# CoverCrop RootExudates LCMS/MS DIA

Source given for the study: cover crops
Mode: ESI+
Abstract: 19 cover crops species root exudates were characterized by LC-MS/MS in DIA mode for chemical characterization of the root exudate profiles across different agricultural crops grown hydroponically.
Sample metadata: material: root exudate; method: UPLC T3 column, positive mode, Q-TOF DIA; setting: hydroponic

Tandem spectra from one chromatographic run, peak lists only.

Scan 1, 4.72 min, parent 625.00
m/z = 95.0242, height = 0.35
m/z = 112.1124, height = 0.06
m/z = 113.0349, height = 0.07
m/z = 149.0237, height = 0.15
m/z = 177.1025, height = 1.00
m/z = 178.1058, height = 0.12
m/z = 184.1123, height = 0.11
m/z = 185.1199, height = 0.07
m/z = 195.1131, height = 0.36
m/z = 200.0711, height = 0.15
m/z = 200.1434, height = 0.09
m/z = 277.1914, height = 0.16
m/z = 303.1690, height = 0.08
m/z = 305.1003, height = 0.12
m/z = 317.1938, height = 0.13
m/z = 327.0864, height = 0.06
m/z = 337.2101, height = 0.05
m/z = 562.3932, height = 0.06

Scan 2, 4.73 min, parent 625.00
m/z = 95.0244, height = 0.35
m/z = 112.1125, height = 0.09
m/z = 149.0236, height = 0.20
m/z = 156.0811, height = 0.08
m/z = 177.1024, height = 1.00
m/z = 178.1061, height = 0.11
m/z = 184.1124, height = 0.24
m/z = 185.1197, height = 0.14
m/z = 195.1131, height = 0.36
m/z = 200.0710, height = 0.25
m/z = 200.1437, height = 0.19
m/z = 277.1913, height = 0.15
m/z = 303.1684, height = 0.10
m/z = 305.0999, height = 0.17
m/z = 317.1934, height = 0.16
m/z = 327.0867, height = 0.13
m/z = 337.2098, height = 0.08
m/z = 562.3925, height = 0.12

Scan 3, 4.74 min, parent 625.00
m/z = 95.0244, height = 0.33
m/z = 112.1123, height = 0.16
m/z = 149.0235, height = 0.28
m/z = 156.0809, height = 0.16
m/z = 177.1027, height = 1.00
m/z = 184.1125, height = 0.48
m/z = 185.1200, height = 0.30
m/z = 195.1133, height = 0.36
m/z = 200.0710, height = 0.53
m/z = 200.1435, height = 0.41
m/z = 214.1239, height = 0.13
m/z = 277.1919, height = 0.15
m/z = 303.1691, height = 0.12
m/z = 305.1001, height = 0.25
m/z = 317.1938, height = 0.27
m/z = 327.0868, height = 0.36
m/z = 365.1941, height = 0.14
m/z = 562.3934, height = 0.27

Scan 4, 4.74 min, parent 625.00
m/z = 95.0245, height = 0.23
m/z = 107.0497, height = 0.17
m/z = 112.1126, height = 0.21
m/z = 149.0237, height = 0.29
m/z = 156.0813, height = 0.25
m/z = 177.1027, height = 0.65
m/z = 184.1126, height = 0.57
m/z = 185.1197, height = 0.37
m/z = 195.1132, height = 0.24
m/z = 200.0710, height = 1.00
m/z = 200.1436, height = 0.49
m/z = 213.0914, height = 0.17
m/z = 214.1241, height = 0.16
m/z = 305.1000, height = 0.25
m/z = 317.1939, height = 0.36
m/z = 327.0867, height = 0.57
m/z = 365.1938, height = 0.23
m/z = 562.3935, height = 0.35

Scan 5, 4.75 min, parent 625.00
m/z = 107.0495, height = 0.15
m/z = 112.1123, height = 0.17
m/z = 135.0809, height = 0.11
m/z = 149.0237, height = 0.16
m/z = 156.0813, height = 0.19
m/z = 177.1029, height = 0.23
m/z = 184.1123, height = 0.31
m/z = 185.1202, height = 0.19
m/z = 200.0711, height = 1.00
m/z = 200.1434, height = 0.27
m/z = 201.0745, height = 0.13
m/z = 213.0915, height = 0.16
m/z = 305.1003, height = 0.11
m/z = 317.1942, height = 0.31
m/z = 327.0869, height = 0.35
m/z = 365.1935, height = 0.23
m/z = 509.2942, height = 0.12
m/z = 562.3937, height = 0.24

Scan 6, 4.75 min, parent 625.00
m/z = 107.0494, height = 0.15
m/z = 112.1124, height = 0.15
m/z = 135.0808, height = 0.13
m/z = 149.0238, height = 0.11
m/z = 156.0810, height = 0.14
m/z = 177.1038, height = 0.10
m/z = 184.1124, height = 0.14
m/z = 185.1206, height = 0.11
m/z = 200.0709, height = 1.00
m/z = 200.1431, height = 0.14
m/z = 201.0737, height = 0.12
m/z = 213.0913, height = 0.16
m/z = 317.1935, height = 0.27
m/z = 327.0867, height = 0.18
m/z = 365.1934, height = 0.22
m/z = 509.2938, height = 0.15
m/z = 539.3025, height = 0.11
m/z = 562.3929, height = 0.18

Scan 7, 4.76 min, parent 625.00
m/z = 107.0501, height = 0.16
m/z = 112.1125, height = 0.17
m/z = 135.0812, height = 0.15
m/z = 149.0238, height = 0.12
m/z = 156.0813, height = 0.12
m/z = 200.0714, height = 1.00
m/z = 201.0741, height = 0.12
m/z = 213.0920, height = 0.15
m/z = 288.1469, height = 0.09
m/z = 317.1938, height = 0.31
m/z = 327.0870, height = 0.09
m/z = 331.1734, height = 0.11
m/z = 362.2419, height = 0.13
m/z = 365.1935, height = 0.22
m/z = 509.2937, height = 0.22
m/z = 523.2744, height = 0.10
m/z = 539.3041, height = 0.20
m/z = 562.3935, height = 0.22

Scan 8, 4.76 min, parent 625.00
m/z = 107.0496, height = 0.19
m/z = 112.1123, height = 0.25
m/z = 135.0811, height = 0.18
m/z = 149.0239, height = 0.19
m/z = 200.0711, height = 1.00
m/z = 201.0743, height = 0.13
m/z = 213.0916, height = 0.16
m/z = 288.1452, height = 0.12
m/z = 317.1938, height = 0.39
m/z = 331.1729, height = 0.17
m/z = 350.2410, height = 0.17
m/z = 362.2415, height = 0.21
m/z = 365.1938, height = 0.27
m/z = 404.2436, height = 0.17
m/z = 509.2928, height = 0.40
m/z = 523.2728, height = 0.18
m/z = 539.3032, height = 0.41
m/z = 562.3940, height = 0.39

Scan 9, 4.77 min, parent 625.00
m/z = 107.0496, height = 0.26
m/z = 112.1126, height = 0.44
m/z = 133.0869, height = 0.30
m/z = 149.0235, height = 0.29
m/z = 200.0712, height = 1.00
m/z = 269.0815, height = 0.30
m/z = 317.1934, height = 0.63
m/z = 331.1726, height = 0.31
m/z = 350.2406, height = 0.37
m/z = 362.1908, height = 0.30
m/z = 362.2411, height = 0.33
m/z = 365.1934, height = 0.39
m/z = 404.2435, height = 0.44
m/z = 463.3252, height = 0.24
m/z = 509.2936, height = 0.87
m/z = 523.2724, height = 0.37
m/z = 539.3033, height = 0.81
m/z = 562.3931, height = 0.72

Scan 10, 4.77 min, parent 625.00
m/z = 112.1128, height = 0.39
m/z = 133.0864, height = 0.30
m/z = 149.0238, height = 0.25
m/z = 200.0716, height = 0.45
m/z = 209.2020, height = 0.36
m/z = 269.0815, height = 0.54
m/z = 317.1937, height = 0.50
m/z = 331.1734, height = 0.26
m/z = 350.2397, height = 0.31
m/z = 362.1901, height = 0.33
m/z = 365.1935, height = 0.28
m/z = 404.2437, height = 0.55
m/z = 463.3246, height = 0.24
m/z = 509.2936, height = 0.93
m/z = 523.2733, height = 0.36
m/z = 539.3038, height = 1.00
m/z = 562.3943, height = 0.78
m/z = 563.3961, height = 0.23

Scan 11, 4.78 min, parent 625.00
m/z = 112.1125, height = 0.31
m/z = 127.1235, height = 0.34
m/z = 130.1229, height = 0.24
m/z = 133.0868, height = 0.29
m/z = 209.2019, height = 0.87
m/z = 269.0817, height = 0.95
m/z = 309.2172, height = 0.25
m/z = 317.1934, height = 0.35
m/z = 350.2380, height = 0.21
m/z = 362.1908, height = 0.34
m/z = 404.2443, height = 0.56
m/z = 509.2932, height = 0.70
m/z = 523.2734, height = 0.37
m/z = 525.2849, height = 0.22
m/z = 539.3043, height = 1.00
m/z = 540.3069, height = 0.23
m/z = 562.3939, height = 0.72
m/z = 563.3969, height = 0.21

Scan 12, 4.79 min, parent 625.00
m/z = 112.1122, height = 0.15
m/z = 127.1232, height = 0.36
m/z = 130.1230, height = 0.15
m/z = 133.0865, height = 0.15
m/z = 209.2016, height = 1.00
m/z = 210.2045, height = 0.15
m/z = 269.0812, height = 0.85
m/z = 270.0844, height = 0.14
m/z = 309.2170, height = 0.14
m/z = 317.1938, height = 0.18
m/z = 362.1905, height = 0.18
m/z = 404.2433, height = 0.32
m/z = 509.2931, height = 0.28
m/z = 523.2722, height = 0.20
m/z = 525.2854, height = 0.11
m/z = 539.3032, height = 0.42
m/z = 562.3936, height = 0.45
m/z = 563.3962, height = 0.13

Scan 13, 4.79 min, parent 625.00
m/z = 127.1234, height = 0.38
m/z = 130.1229, height = 0.09
m/z = 133.0864, height = 0.10
m/z = 209.2018, height = 1.00
m/z = 210.2046, height = 0.16
m/z = 269.0814, height = 0.68
m/z = 270.0853, height = 0.12
m/z = 309.2171, height = 0.09
m/z = 317.1942, height = 0.08
m/z = 362.1907, height = 0.12
m/z = 404.2440, height = 0.25
m/z = 509.2934, height = 0.15
m/z = 516.2599, height = 0.07
m/z = 523.2729, height = 0.11
m/z = 525.2856, height = 0.07
m/z = 539.3038, height = 0.16
m/z = 562.3940, height = 0.33
m/z = 563.3964, height = 0.10

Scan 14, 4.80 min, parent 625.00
m/z = 127.1233, height = 0.53
m/z = 130.1230, height = 0.08
m/z = 133.0862, height = 0.09
m/z = 209.2019, height = 1.00
m/z = 210.2050, height = 0.15
m/z = 269.0815, height = 0.69
m/z = 270.0847, height = 0.12
m/z = 309.2163, height = 0.07
m/z = 362.1909, height = 0.12
m/z = 404.2435, height = 0.25
m/z = 405.2465, height = 0.07
m/z = 509.2932, height = 0.13
m/z = 516.2597, height = 0.07
m/z = 523.2731, height = 0.09
m/z = 525.2872, height = 0.07
m/z = 562.3942, height = 0.31
m/z = 563.3971, height = 0.09
m/z = 569.3145, height = 0.07

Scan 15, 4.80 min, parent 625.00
m/z = 127.1233, height = 0.51
m/z = 130.1230, height = 0.04
m/z = 133.0864, height = 0.06
m/z = 209.2018, height = 1.00
m/z = 210.2052, height = 0.14
m/z = 269.0814, height = 0.49
m/z = 270.0851, height = 0.09
m/z = 309.2171, height = 0.04
m/z = 362.1909, height = 0.07
m/z = 404.2436, height = 0.16
m/z = 435.2570, height = 0.04
m/z = 509.2933, height = 0.09
m/z = 516.2597, height = 0.05
m/z = 523.2720, height = 0.05
m/z = 525.2855, height = 0.04
m/z = 562.3945, height = 0.19
m/z = 563.3965, height = 0.06
m/z = 569.3140, height = 0.04

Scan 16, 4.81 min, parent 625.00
m/z = 55.0546, height = 0.10
m/z = 83.0860, height = 0.08
m/z = 84.0823, height = 0.02
m/z = 89.0603, height = 0.02
m/z = 100.0761, height = 0.02
m/z = 127.1236, height = 0.35
m/z = 128.1265, height = 0.03
m/z = 133.0861, height = 0.02
m/z = 209.2019, height = 1.00
m/z = 210.2051, height = 0.13
m/z = 269.0822, height = 0.21
m/z = 270.0855, height = 0.03
m/z = 362.1914, height = 0.02
m/z = 404.2447, height = 0.05
m/z = 435.2581, height = 0.02
m/z = 509.2957, height = 0.04
m/z = 516.2616, height = 0.02
m/z = 562.3964, height = 0.06

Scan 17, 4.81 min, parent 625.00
m/z = 83.0860, height = 0.03
m/z = 127.1235, height = 0.40
m/z = 128.1261, height = 0.03
m/z = 209.2016, height = 1.00
m/z = 210.2042, height = 0.13
m/z = 269.0815, height = 0.31
m/z = 270.0848, height = 0.05
m/z = 288.1449, height = 0.02
m/z = 365.1944, height = 0.02
m/z = 404.2433, height = 0.04
m/z = 435.2566, height = 0.02
m/z = 453.1165, height = 0.02
m/z = 509.2939, height = 0.05
m/z = 516.2598, height = 0.04
m/z = 523.2731, height = 0.02
m/z = 562.3945, height = 0.06
m/z = 563.3974, height = 0.02
m/z = 572.2129, height = 0.02

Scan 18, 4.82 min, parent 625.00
m/z = 83.0859, height = 0.02
m/z = 127.1233, height = 0.36
m/z = 128.1256, height = 0.02
m/z = 209.2020, height = 1.00
m/z = 210.2049, height = 0.13
m/z = 240.1393, height = 0.01
m/z = 269.0815, height = 0.28
m/z = 270.0849, height = 0.05
m/z = 288.1447, height = 0.02
m/z = 365.1940, height = 0.02
m/z = 384.2354, height = 0.02
m/z = 404.2434, height = 0.01
m/z = 435.2571, height = 0.02
m/z = 453.1158, height = 0.02
m/z = 509.2940, height = 0.04
m/z = 516.2595, height = 0.03
m/z = 562.3946, height = 0.03
m/z = 572.2136, height = 0.02

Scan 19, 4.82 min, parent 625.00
m/z = 83.0858, height = 0.02
m/z = 127.1232, height = 0.34
m/z = 128.1238, height = 0.02
m/z = 209.2018, height = 1.00
m/z = 210.2043, height = 0.14
m/z = 237.0556, height = 0.01
m/z = 240.1390, height = 0.02
m/z = 254.0574, height = 0.01
m/z = 269.0812, height = 0.31
m/z = 270.0846, height = 0.05
m/z = 288.1447, height = 0.02
m/z = 384.2347, height = 0.02
m/z = 435.2561, height = 0.02
m/z = 453.1154, height = 0.03
m/z = 509.2930, height = 0.04
m/z = 516.2593, height = 0.05
m/z = 562.3937, height = 0.02
m/z = 572.2130, height = 0.03

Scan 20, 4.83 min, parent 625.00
m/z = 83.0857, height = 0.02
m/z = 127.1235, height = 0.31
m/z = 128.1261, height = 0.02
m/z = 209.2017, height = 1.00
m/z = 210.2046, height = 0.13
m/z = 240.1389, height = 0.02
m/z = 269.0814, height = 0.28
m/z = 270.0847, height = 0.05
m/z = 288.1444, height = 0.02
m/z = 384.2357, height = 0.03
m/z = 435.2567, height = 0.01
m/z = 450.2933, height = 0.02
m/z = 453.1157, height = 0.02
m/z = 509.2935, height = 0.05
m/z = 516.2598, height = 0.05
m/z = 517.2628, height = 0.01
m/z = 562.3942, height = 0.02
m/z = 572.2131, height = 0.04

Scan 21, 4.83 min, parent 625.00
m/z = 83.0859, height = 0.02
m/z = 127.1235, height = 0.35
m/z = 128.1256, height = 0.02
m/z = 149.1075, height = 0.01
m/z = 209.2020, height = 1.00
m/z = 210.2050, height = 0.14
m/z = 269.0813, height = 0.23
m/z = 270.0847, height = 0.04
m/z = 288.1447, height = 0.02
m/z = 365.1937, height = 0.01
m/z = 384.2353, height = 0.04
m/z = 435.2567, height = 0.01
m/z = 450.2945, height = 0.02
m/z = 453.1155, height = 0.02
m/z = 509.2935, height = 0.06
m/z = 516.2590, height = 0.05
m/z = 562.3939, height = 0.02
m/z = 572.2134, height = 0.04

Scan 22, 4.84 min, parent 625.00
m/z = 83.0858, height = 0.02
m/z = 127.1236, height = 0.35
m/z = 128.1254, height = 0.03
m/z = 149.1072, height = 0.01
m/z = 209.2020, height = 1.00
m/z = 210.2047, height = 0.12
m/z = 269.0815, height = 0.15
m/z = 270.0848, height = 0.02
m/z = 288.1449, height = 0.02
m/z = 365.1938, height = 0.02
m/z = 384.2357, height = 0.04
m/z = 435.2569, height = 0.01
m/z = 450.2934, height = 0.02
m/z = 509.2934, height = 0.06
m/z = 510.2968, height = 0.01
m/z = 516.2600, height = 0.03
m/z = 562.3942, height = 0.02
m/z = 572.2134, height = 0.04

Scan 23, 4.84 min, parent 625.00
m/z = 83.0859, height = 0.02
m/z = 127.1236, height = 0.34
m/z = 128.1250, height = 0.02
m/z = 209.2018, height = 1.00
m/z = 210.2041, height = 0.13
m/z = 243.1633, height = 0.01
m/z = 269.0815, height = 0.09
m/z = 270.0850, height = 0.01
m/z = 288.1448, height = 0.02
m/z = 365.1942, height = 0.02
m/z = 384.2357, height = 0.04
m/z = 435.2575, height = 0.01
m/z = 450.2944, height = 0.01
m/z = 509.2939, height = 0.05
m/z = 516.2604, height = 0.03
m/z = 523.2736, height = 0.01
m/z = 562.3945, height = 0.03
m/z = 572.2139, height = 0.04

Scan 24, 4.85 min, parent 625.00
m/z = 83.0855, height = 0.02
m/z = 127.1235, height = 0.27
m/z = 128.1263, height = 0.02
m/z = 151.1233, height = 0.02
m/z = 209.2020, height = 1.00
m/z = 210.2058, height = 0.16
m/z = 233.2016, height = 0.03
m/z = 243.1629, height = 0.02
m/z = 267.1628, height = 0.02
m/z = 269.0817, height = 0.05
m/z = 288.1452, height = 0.02
m/z = 365.1941, height = 0.03
m/z = 384.2352, height = 0.04
m/z = 509.2930, height = 0.05
m/z = 516.2601, height = 0.03
m/z = 523.2725, height = 0.02
m/z = 562.3939, height = 0.04
m/z = 572.2133, height = 0.03

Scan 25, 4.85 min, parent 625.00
m/z = 69.0450, height = 0.04
m/z = 127.1232, height = 0.26
m/z = 128.1261, height = 0.02
m/z = 151.1231, height = 0.09
m/z = 209.2021, height = 1.00
m/z = 210.2042, height = 0.14
m/z = 233.2016, height = 0.14
m/z = 234.2052, height = 0.02
m/z = 243.1629, height = 0.03
m/z = 267.1626, height = 0.03
m/z = 269.0816, height = 0.02
m/z = 365.1934, height = 0.04
m/z = 384.2349, height = 0.04
m/z = 509.2933, height = 0.05
m/z = 516.2596, height = 0.03
m/z = 523.2720, height = 0.02
m/z = 562.3936, height = 0.06
m/z = 572.2126, height = 0.04

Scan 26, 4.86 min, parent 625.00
m/z = 69.0450, height = 0.15
m/z = 127.1233, height = 0.24
m/z = 151.1232, height = 0.34
m/z = 152.1262, height = 0.03
m/z = 185.0845, height = 0.03
m/z = 209.2016, height = 1.00
m/z = 210.2044, height = 0.12
m/z = 233.2022, height = 0.42
m/z = 234.2050, height = 0.10
m/z = 243.1628, height = 0.04
m/z = 267.1626, height = 0.06
m/z = 288.1446, height = 0.03
m/z = 365.1937, height = 0.05
m/z = 384.2350, height = 0.04
m/z = 509.2935, height = 0.07
m/z = 516.2595, height = 0.05
m/z = 562.3940, height = 0.07
m/z = 572.2132, height = 0.06

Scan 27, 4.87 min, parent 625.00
m/z = 69.0453, height = 0.39
m/z = 127.1234, height = 0.21
m/z = 151.1232, height = 0.66
m/z = 152.1260, height = 0.05
m/z = 185.0846, height = 0.05
m/z = 209.2020, height = 0.51
m/z = 210.2048, height = 0.08
m/z = 233.2017, height = 1.00
m/z = 234.2050, height = 0.17
m/z = 243.1628, height = 0.06
m/z = 267.1628, height = 0.10
m/z = 288.1453, height = 0.06
m/z = 293.2229, height = 0.05
m/z = 365.1941, height = 0.07
m/z = 509.2935, height = 0.10
m/z = 516.2599, height = 0.10
m/z = 562.3943, height = 0.08
m/z = 572.2130, height = 0.10

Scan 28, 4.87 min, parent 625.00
m/z = 69.0455, height = 0.23
m/z = 83.0858, height = 0.02
m/z = 127.1234, height = 0.05
m/z = 151.1233, height = 0.61
m/z = 152.1262, height = 0.05
m/z = 185.0845, height = 0.02
m/z = 209.2018, height = 0.13
m/z = 233.2016, height = 1.00
m/z = 234.2055, height = 0.15
m/z = 243.1630, height = 0.02
m/z = 267.1628, height = 0.04
m/z = 288.1449, height = 0.03
m/z = 293.2230, height = 0.02
m/z = 365.1939, height = 0.03
m/z = 509.2940, height = 0.04
m/z = 516.2598, height = 0.06
m/z = 562.3932, height = 0.02
m/z = 572.2136, height = 0.04

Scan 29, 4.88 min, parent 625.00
m/z = 69.0458, height = 0.16
m/z = 70.0475, height = 0.01
m/z = 83.0861, height = 0.02
m/z = 127.1234, height = 0.01
m/z = 151.1232, height = 0.58
m/z = 152.1262, height = 0.04
m/z = 209.2019, height = 0.04
m/z = 233.2018, height = 1.00
m/z = 234.2050, height = 0.16
m/z = 243.1627, height = 0.01
m/z = 267.1628, height = 0.02
m/z = 288.1447, height = 0.01
m/z = 361.2203, height = 0.01
m/z = 365.1934, height = 0.02
m/z = 509.2933, height = 0.02
m/z = 516.2597, height = 0.03
m/z = 572.2131, height = 0.02

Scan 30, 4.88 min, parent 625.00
m/z = 69.0458, height = 0.14
m/z = 83.0858, height = 0.01
m/z = 151.1233, height = 0.60
m/z = 152.1262, height = 0.05
m/z = 209.2017, height = 0.02
m/z = 233.2018, height = 1.00
m/z = 234.2051, height = 0.17
m/z = 267.1623, height = 0.01
m/z = 365.1935, height = 0.01
m/z = 509.2938, height = 0.01
m/z = 516.2598, height = 0.02
